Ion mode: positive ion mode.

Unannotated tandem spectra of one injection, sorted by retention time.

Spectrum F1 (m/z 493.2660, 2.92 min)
strong (>30%): 107.0513 135.0835
medium (5-30%): 95.0507
weak (<5%): 115.0613 136.0917 137.0923 173.1011 184.1672 187.1468 191.1086

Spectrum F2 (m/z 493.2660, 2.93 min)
strong (>30%): 107.0536 135.0845
medium (5-30%): 136.0866 147.0837
weak (<5%): 91.0606 96.0521 108.0555 115.0574 119.0915 161.1015 170.1592

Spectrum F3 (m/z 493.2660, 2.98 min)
strong (>30%): 107.0555 135.0851
medium (5-30%): 91.0585 95.0494 96.0518 128.0663 136.0809 143.1259 145.0630 208.0111 242.1277 262.2230 265.0911 329.1235 346.3141
weak (<5%): 162.0992 169.0768 191.1172

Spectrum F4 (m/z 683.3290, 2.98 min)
strong (>30%): 683.3300
medium (5-30%): 337.0852 337.8885 586.8544 593.2686
weak (<5%): 148.0648 157.0786 217.1385 282.1779 299.1798 312.2964 338.2159 437.2517 449.2058 522.6785 524.2458 546.3261 588.8497

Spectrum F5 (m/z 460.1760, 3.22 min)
strong (>30%): 144.0468 167.0652 296.1241 312.1176 460.1749
medium (5-30%): 103.0588 104.0623 119.0889 142.0793 208.0647 244.1017 269.1236 273.1231 283.1150 285.1116 297.1240 313.1116 325.1204

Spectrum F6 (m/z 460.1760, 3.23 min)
strong (>30%): 167.0625 312.1223
medium (5-30%): 103.0553 130.0705 140.0526 143.0639 144.0471 161.0719 242.1040 269.1125 284.1202 294.1113 296.1186 299.1157 313.1194 324.1149 363.1237 415.1813

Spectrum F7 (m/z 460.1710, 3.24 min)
strong (>30%): 103.0575 312.1202
medium (5-30%): 142.0702 154.0653 167.0647 167.1533 197.0833 243.1043 269.1161 271.1279 296.1266 297.1265 313.1149 314.1034 324.1161 325.1324 352.1064 359.1687

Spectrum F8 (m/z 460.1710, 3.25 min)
strong (>30%): 103.0599 269.1150 312.1190 313.1157
medium (5-30%): 79.0568 107.0516 131.0530 143.0608 144.0522 167.0668 272.1247 284.1218 284.1414 295.1035 296.1122 297.1012 297.1271 325.1252

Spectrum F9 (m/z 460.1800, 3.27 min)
strong (>30%): 167.0702 269.1159 312.1236 313.1230
medium (5-30%): 103.0578 104.0566 107.0545 144.0478 183.0601 271.1220 283.1194 284.1286 297.1118 313.0973 314.1148 324.1081 325.1306 460.1783

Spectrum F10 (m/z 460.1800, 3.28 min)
strong (>30%): 103.0569 144.0459 167.0663 269.1088 296.1259 312.1198
medium (5-30%): 130.0711 143.0661 144.0552 165.8926 170.0662 284.1250 296.1070 297.1354 309.1229 313.1028 324.1217 325.1274

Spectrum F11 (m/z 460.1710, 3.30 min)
strong (>30%): 119.0892 144.0504 312.1208
medium (5-30%): 103.0569 107.0865 143.0679 155.0697 157.0502 167.0689 269.1160 284.1312 296.1304 297.1301 313.1092 313.1265 324.1155 325.1329 460.1772

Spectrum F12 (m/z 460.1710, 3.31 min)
strong (>30%): 119.0890 135.0811 144.0485 167.0654 269.1163 284.1269 312.1209 313.1077
medium (5-30%): 91.0569 103.0568 107.0862 117.0556 143.0628 269.0925 283.1138 296.1254 324.1188 414.1563

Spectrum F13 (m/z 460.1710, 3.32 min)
strong (>30%): 119.0901 144.0486 312.1214
medium (5-30%): 79.0593 91.0575 103.0592 135.0838 136.0856 142.0699 167.0662 257.1195 269.1163 294.1026 295.1143 296.1291 313.1014 313.1195 325.1239

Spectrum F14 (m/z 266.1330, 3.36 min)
strong (>30%): 136.0667 167.0652
medium (5-30%): 87.0608 91.0610 117.0638 119.0888 120.0457 133.9198 134.0733 135.9179 137.0683 140.0477 140.0555 166.0569 180.9317 182.8163 185.8311 225.7605

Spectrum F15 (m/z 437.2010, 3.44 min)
strong (>30%): 437.2026
medium (5-30%): 105.0396 158.0751 200.1794 246.1320 303.1212 303.1364 316.0984 339.8258 396.1407 410.1776 413.1648
weak (<5%): 152.1458 168.0807 195.0955 278.1716 409.1686 419.9295

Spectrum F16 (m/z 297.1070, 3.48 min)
strong (>30%): 268.1059 269.1117 297.1107
medium (5-30%): 241.0994 242.0995 267.0982 270.1179
weak (<5%): 78.0408 84.0844 119.0905 192.0930 210.0331 211.0148 217.0589 240.0949 244.0858 268.2149 271.1220

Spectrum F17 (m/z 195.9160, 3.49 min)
strong (>30%): 138.9563
medium (5-30%): 71.9290 72.9412 91.0546 96.9614 103.0572 104.9474 113.9637 115.0612 117.0132 118.0457 120.9574 140.0509 141.0547 156.9658 157.9724 170.0865 179.0826

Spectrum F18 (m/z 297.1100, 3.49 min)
strong (>30%): 268.1061 269.1123 297.1080
medium (5-30%): 241.0938 242.0922 267.0872 267.1008 270.1154
weak (<5%): 147.1215 174.9807 191.0849 210.0295 223.0323 240.0532 240.0823 262.0974 269.2841 271.0972

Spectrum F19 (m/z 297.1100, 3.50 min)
strong (>30%): 268.1051 269.1129 297.1072
medium (5-30%): 241.0961 267.0979 270.1178
weak (<5%): 105.0721 140.0521 167.0756 200.1808 242.1022 243.1094

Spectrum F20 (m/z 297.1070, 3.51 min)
strong (>30%): 268.1058 269.1125 297.1091
medium (5-30%): 241.0939 267.0964 270.1165
weak (<5%): 152.1263 195.9100 210.0260 217.0881 230.0857 242.1060 269.8425

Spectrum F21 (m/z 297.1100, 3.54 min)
strong (>30%): 268.1049 269.1112 297.1082
medium (5-30%): 241.0932 242.1033 267.0977 270.1151
weak (<5%): 91.0609 167.0780 169.0749 210.0290 254.0921

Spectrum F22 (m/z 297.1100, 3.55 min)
strong (>30%): 268.1056 269.1120 297.1118
medium (5-30%): 241.0928 266.0928 267.0979 270.1111
weak (<5%): 167.0748 240.0819 242.0961 271.1274

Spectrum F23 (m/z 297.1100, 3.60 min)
strong (>30%): 268.1049 269.1122 297.1077
medium (5-30%): 241.0941 242.0943 267.0959 270.1150
weak (<5%): 240.0861 266.0917 270.8178

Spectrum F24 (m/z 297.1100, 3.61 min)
strong (>30%): 268.1045 269.1121
medium (5-30%): 241.0938 267.0982 270.1150 297.1099
weak (<5%): 167.0742 240.0866 242.0968 266.0926

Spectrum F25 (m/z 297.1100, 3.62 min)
strong (>30%): 268.1045 269.1126 297.1073
medium (5-30%): 241.0909 267.0965 270.1162
weak (<5%): 167.0779 242.0954 266.0890

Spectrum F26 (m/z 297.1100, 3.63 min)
strong (>30%): 268.1053 269.1118
medium (5-30%): 241.0951 267.0952 270.1212 297.1090
weak (<5%): 227.0722 242.0924 266.0911 269.1586

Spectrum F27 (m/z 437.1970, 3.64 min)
strong (>30%): 437.2028
medium (5-30%): 244.0665 303.1264 304.1343 305.1100 393.1590 408.1452
weak (<5%): 243.1011 271.9149 282.1191 338.8646 374.3242 392.1350 394.1462 395.1653 407.1408 408.1674 410.1693

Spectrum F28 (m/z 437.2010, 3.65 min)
strong (>30%): 437.1978
medium (5-30%): 129.1062 289.0869 303.1282 318.1151 384.0562 391.1297 394.1468 408.1403 409.1644 410.1777
weak (<5%): 127.0797 183.1494 274.8436 318.8019 324.2257 367.3072 415.8391

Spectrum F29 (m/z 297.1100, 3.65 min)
strong (>30%): 268.1062 269.1129 297.1056
medium (5-30%): 241.0950 242.1026 270.1169
weak (<5%): 90.0489 116.9336 130.0654 167.0816 200.9241 267.0948 269.1843

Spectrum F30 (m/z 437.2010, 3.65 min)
strong (>30%): 437.2047
medium (5-30%): 212.0857 224.2433 232.2849 264.8547 292.0981 293.1036 303.1281 321.1048 345.8312 392.1342 394.1408 410.1562
weak (<5%): 254.2908 309.7975 373.0111 393.2814 411.1882

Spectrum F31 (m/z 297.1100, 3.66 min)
strong (>30%): 268.1047 269.1104 297.1083
medium (5-30%): 241.0936 267.1002 270.1154
weak (<5%): 242.1052 252.0912 266.0800

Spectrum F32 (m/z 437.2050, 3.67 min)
strong (>30%): 116.0557 131.0672 136.0811 157.0698 216.0699 251.1452 275.0650 294.1180 295.2796 302.0757 303.1083 303.1290 307.1458 318.1266 363.8062 378.8311 409.1526 410.1759

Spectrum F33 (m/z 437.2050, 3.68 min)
strong (>30%): 437.1985
medium (5-30%): 292.1105 303.1315 394.1256
weak (<5%): 107.0915 131.0844 157.0649 159.0794 169.0821 234.8551 273.1775 304.1338 317.1036 317.1189 385.1438 392.4682 394.1707 408.1573

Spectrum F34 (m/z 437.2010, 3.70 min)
strong (>30%): 437.2013
medium (5-30%): 122.0841 136.1318 199.0111 293.1171 303.1323 307.0956 344.3072 365.1055 393.1533 395.1432 409.1733
weak (<5%): 160.0954 161.0126 294.0100 342.1165 408.1629 410.1451

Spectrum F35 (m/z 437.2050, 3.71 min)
strong (>30%): 437.2014
medium (5-30%): 184.0739 225.0096 225.1042 230.2518 303.1267 304.1322 309.2212 337.8670 393.1499
weak (<5%): 220.9250 280.1119 333.1237 335.1341 341.1125 365.3864 406.1410 414.8965

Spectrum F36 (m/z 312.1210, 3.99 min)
strong (>30%): 140.0548 167.0634
medium (5-30%): 168.0661 185.0753 210.8801 211.8785
weak (<5%): 113.0357 141.0574 167.1173 192.8765 209.8826 228.8873 229.8871 256.9169 269.1126

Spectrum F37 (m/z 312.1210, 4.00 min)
strong (>30%): 140.0524 167.0645
medium (5-30%): 168.0678 185.0761 210.8789 211.8718 211.8917 228.9005
weak (<5%): 141.0568 166.0542 167.1698 168.0771 179.1728 186.0778 209.8766 211.8806 227.8851 229.8860

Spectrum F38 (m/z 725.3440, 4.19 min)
strong (>30%): 725.3436
weak (<5%): 120.0861 164.0878 173.1110 333.2313 417.2300 420.7788 515.2648 542.4958 593.2861 609.2897 612.6546 619.9724 665.2851 686.4772

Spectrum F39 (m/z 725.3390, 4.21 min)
strong (>30%): 725.3415
weak (<5%): 126.0925 135.0869 135.1221 136.0833 284.0933 342.6562 381.1699 428.2108 552.7303 595.2577 599.2207 646.9772 650.2882 652.8701 693.7167 710.1662 716.9540

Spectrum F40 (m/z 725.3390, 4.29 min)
strong (>30%): 725.3456
medium (5-30%): 147.0677 281.1797 402.2618 509.3192 535.2795 576.2490 623.5712 635.2455 636.7052
weak (<5%): 255.1346 326.1235

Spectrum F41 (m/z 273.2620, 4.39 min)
strong (>30%): 230.2528
medium (5-30%): 71.0872 87.0571 132.8979 133.9095 212.2413 231.2489 255.2505
weak (<5%): 81.0498 107.0863 131.9070 149.0844 150.9196 151.9178 186.0633 187.9065 196.9177 213.2471

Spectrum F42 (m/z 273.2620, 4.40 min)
strong (>30%): 212.2425 230.2554
medium (5-30%): 71.0907 213.2455 231.2579
weak (<5%): 88.0455 94.0551 106.0895 130.9174 135.8777 142.0902 154.9059 158.0910 198.9208 198.9391 219.0927 233.1267 248.1259

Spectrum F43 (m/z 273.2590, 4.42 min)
strong (>30%): 230.2523
medium (5-30%): 71.0897 87.0622 95.0884 120.9521 132.9226 147.0612 165.9236 212.2391 231.2510 255.2638

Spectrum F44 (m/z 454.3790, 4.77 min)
strong (>30%): 184.2098 196.2125 252.2747
medium (5-30%): 98.1020 182.1913 185.2197 197.2162 253.2829 295.2832 296.2865 309.2836 318.8889 336.3939 341.2834
weak (<5%): 196.8991 200.1421 255.2480 337.8175

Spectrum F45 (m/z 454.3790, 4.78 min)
strong (>30%): 196.2110 252.2772 253.2771
medium (5-30%): 98.0984 126.1313 168.1747 184.2121 185.2015 185.2152 197.2113 198.1346 238.2671 295.2866 296.2806 341.2828 397.1470
weak (<5%): 240.8232 309.2923

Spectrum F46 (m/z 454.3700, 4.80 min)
strong (>30%): 196.2099 252.2746 295.2851 341.2839
medium (5-30%): 184.2111 185.2158 186.2228 197.2123 242.2350 253.2755 265.1961 309.2977
weak (<5%): 72.0848 208.1293 272.7368 276.1115 297.2809 310.2988

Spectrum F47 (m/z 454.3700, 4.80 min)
strong (>30%): 196.2118 252.2733
medium (5-30%): 83.0916 135.1259 184.2131 238.2566 253.2747 254.2839 261.1795 282.2882 295.2876 296.2859 332.8190 341.2760 341.2957 342.2753
weak (<5%): 98.0965 127.1350

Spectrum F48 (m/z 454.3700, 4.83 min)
strong (>30%): 196.2114 252.2785
medium (5-30%): 65.0387 72.0837 81.0693 118.0888 119.0820 142.1073 158.9617 184.2081 253.2842 295.2721 295.2883 309.2860 330.8181 341.2825 354.9298 371.1628

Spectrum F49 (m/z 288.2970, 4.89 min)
strong (>30%): 233.1590 249.1910
medium (5-30%): 106.0954 108.0921 133.1096 145.1079 160.0939 173.0985 177.0942 187.0755 191.1056 198.9321 200.9238 203.1128 217.1281 218.9346 250.1967 277.9236

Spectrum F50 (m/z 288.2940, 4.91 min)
strong (>30%): 233.1588 249.1906
medium (5-30%): 88.0806 98.0403 145.0620 145.0922 175.0663 190.0502 192.1193 202.0954 203.1138 204.1146 218.1723 219.1377 219.1585 233.8272 234.1648 288.2924

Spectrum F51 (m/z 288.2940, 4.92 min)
strong (>30%): 233.1611 249.1867
medium (5-30%): 85.1018 88.0779 88.0872 95.0870 106.0898 107.0882 135.1281 150.0674 166.1281 191.1122 200.9321 203.1191 204.1142 217.1257 218.9682 250.1918

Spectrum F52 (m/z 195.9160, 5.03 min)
strong (>30%): 138.9527
medium (5-30%): 71.0707 71.9322 72.9433 78.9910 89.9465 95.0256 120.9379 138.0711 149.1164 150.0457 156.9659 172.0800
weak (<5%): 78.9996 116.9808

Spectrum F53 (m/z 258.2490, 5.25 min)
strong (>30%): 72.0467 230.2522
medium (5-30%): 56.0453 73.0512 74.0507 83.0903 107.0879 109.0560 118.9263 122.9604 146.0614 190.1185 200.9379 212.2389 217.0996 231.2638 232.2679 240.2395

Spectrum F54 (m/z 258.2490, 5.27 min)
strong (>30%): 212.2442 230.2551
medium (5-30%): 107.0485 213.2354 231.2527 240.2379 252.8374
weak (<5%): 118.9186 128.0664 193.9752 200.9392 213.2536 241.2407

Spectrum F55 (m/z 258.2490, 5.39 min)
strong (>30%): 72.0484 85.1044 212.2418 230.2538 240.2404
medium (5-30%): 90.0529 95.0938 118.0301 151.8668 188.1133 202.9193 213.2369 213.2491 227.0756 228.0956 231.2495 231.2636 246.1216

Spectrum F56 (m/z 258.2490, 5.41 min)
strong (>30%): 71.0882 72.0491 230.2535 240.2402
medium (5-30%): 85.1110 105.0406 107.0893 143.0791 188.0298 199.9383 200.9304 202.9317 212.2415 213.2485 225.0407 229.0763 241.2480 258.2479

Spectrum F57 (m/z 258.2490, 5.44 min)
strong (>30%): 72.0484 212.2431 230.2529
medium (5-30%): 71.0861 80.9809 86.0663 123.0518 129.0726 136.9263 136.9352 137.0816 147.0706 160.1207 200.9251 213.2425 230.0785 231.2517 240.2332

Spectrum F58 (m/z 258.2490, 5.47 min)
strong (>30%): 72.0480 212.2449 230.2509
medium (5-30%): 71.0890 85.1028 138.9602 175.0851 216.9391 231.2635
weak (<5%): 62.0635 73.0508 91.0563 102.0380 202.9411 213.2480 240.2457 241.2349 253.1210

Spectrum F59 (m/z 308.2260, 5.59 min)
strong (>30%): 209.8794 227.8899
medium (5-30%): 207.8861 210.8683 210.8918 229.8784 245.8999 268.9159
weak (<5%): 100.0229 158.1143 180.9180 210.9221 211.8854 225.8846 260.8983

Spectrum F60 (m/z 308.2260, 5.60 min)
strong (>30%): 209.8783 227.8902
medium (5-30%): 210.8777 211.8794 250.8968
weak (<5%): 91.0644 133.1000 211.8911 225.8938 228.8748 228.8993 229.8820 245.9096 246.9016

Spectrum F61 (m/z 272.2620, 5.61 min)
strong (>30%): 212.2432 230.2547
medium (5-30%): 86.0626 231.2570 232.2530 254.2541
weak (<5%): 62.0632 71.0910 87.0476 88.0493 98.0983 132.9104 153.0749 213.2438 214.2428 225.1660 231.1281 257.0441

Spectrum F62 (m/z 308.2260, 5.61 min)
strong (>30%): 209.8777 227.8873
medium (5-30%): 150.0923 180.9207 210.8771 228.8911 268.9209
weak (<5%): 147.0779 192.8798 208.8755 208.8991 226.9010 228.9114 250.9076

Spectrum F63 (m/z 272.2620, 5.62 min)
strong (>30%): 212.2420 230.2526
medium (5-30%): 86.0634 87.0476 231.2561 232.2586
weak (<5%): 62.0622 71.0879 198.9352 233.1480 254.2473

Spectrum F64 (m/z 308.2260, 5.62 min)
strong (>30%): 209.8783 227.8918
medium (5-30%): 192.8741 210.8887 250.9093 268.9257
weak (<5%): 170.1272 207.8885 211.8728 228.8882 229.8982 245.8955

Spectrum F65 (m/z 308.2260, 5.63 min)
strong (>30%): 209.8783 227.8885
medium (5-30%): 207.8843 210.8827 228.8956
weak (<5%): 193.8779 209.9248 211.8827 225.8941 226.8994 245.9019 250.8992 251.8938

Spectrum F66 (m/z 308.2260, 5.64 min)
strong (>30%): 209.8798 227.8875
medium (5-30%): 210.8826 211.8739 228.8922 245.9005 250.9045
weak (<5%): 109.1131 138.1150 142.9686 201.1826 207.8892 218.8918 247.8921 266.9581 268.9214

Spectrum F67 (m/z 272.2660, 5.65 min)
strong (>30%): 230.2542
medium (5-30%): 82.0653 86.0651 87.0479 94.0631 150.9182 180.9183 212.2408 213.2449 226.2047 231.2508 254.2549
weak (<5%): 85.1053 90.1048 145.0736 156.0852 183.9417 196.1317

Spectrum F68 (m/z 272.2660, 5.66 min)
strong (>30%): 212.2360 230.2550
medium (5-30%): 71.0819 149.0973 175.9180 213.2536 225.1272 231.2608
weak (<5%): 76.9446 86.0628 87.0429 87.0619 138.9692 187.9155 193.1061 216.9490 228.2291 254.2082

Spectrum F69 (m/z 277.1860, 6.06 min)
strong (>30%): 132.9072 133.9143 149.9106 179.1139 235.1746
medium (5-30%): 55.9415 91.0566 115.0587 123.0496 124.0509 129.0721 135.0848 150.9157 151.9228 167.9183 168.9309 198.9364 220.1411

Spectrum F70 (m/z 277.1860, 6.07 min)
strong (>30%): 132.9065 149.9093 150.9128 179.1099 235.1729
medium (5-30%): 91.0602 95.0052 95.0511 105.0722 129.0719 133.9136 133.9281 144.1006 166.1355 168.9322 175.1116 217.1645 219.1436

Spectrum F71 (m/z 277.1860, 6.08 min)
strong (>30%): 132.9085 133.9170 149.9100 179.1144 235.1764
medium (5-30%): 105.0762 106.0712 131.0900 144.0986 145.0624 150.9153 151.9216 152.9164 157.1064 167.9217 198.9329 217.1627 219.1521

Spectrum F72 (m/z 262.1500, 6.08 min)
strong (>30%): 246.1164 262.1516
medium (5-30%): 116.0532 133.9166 145.0982 147.0708 173.0945 186.0934 187.1054 203.1345 232.0999 247.1224
weak (<5%): 134.9268 144.0879 145.0575 160.1136 173.0828 188.1138

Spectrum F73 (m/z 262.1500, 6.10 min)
strong (>30%): 246.1191 247.1265 262.1518
medium (5-30%): 145.0993 146.1018 147.0762 162.0936 202.1264 203.1373 220.1332 247.0939
weak (<5%): 73.0480 106.0676 158.1002 161.1013 186.0867 206.0860 249.1370

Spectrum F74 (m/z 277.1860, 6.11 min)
strong (>30%): 132.9069 149.9110 179.1106 235.1769
medium (5-30%): 105.0710 131.0937 133.0697 133.9120 135.0794 150.9171 163.0786 167.9174 198.9337 201.0554 216.9504 220.1437 236.1804 271.0057
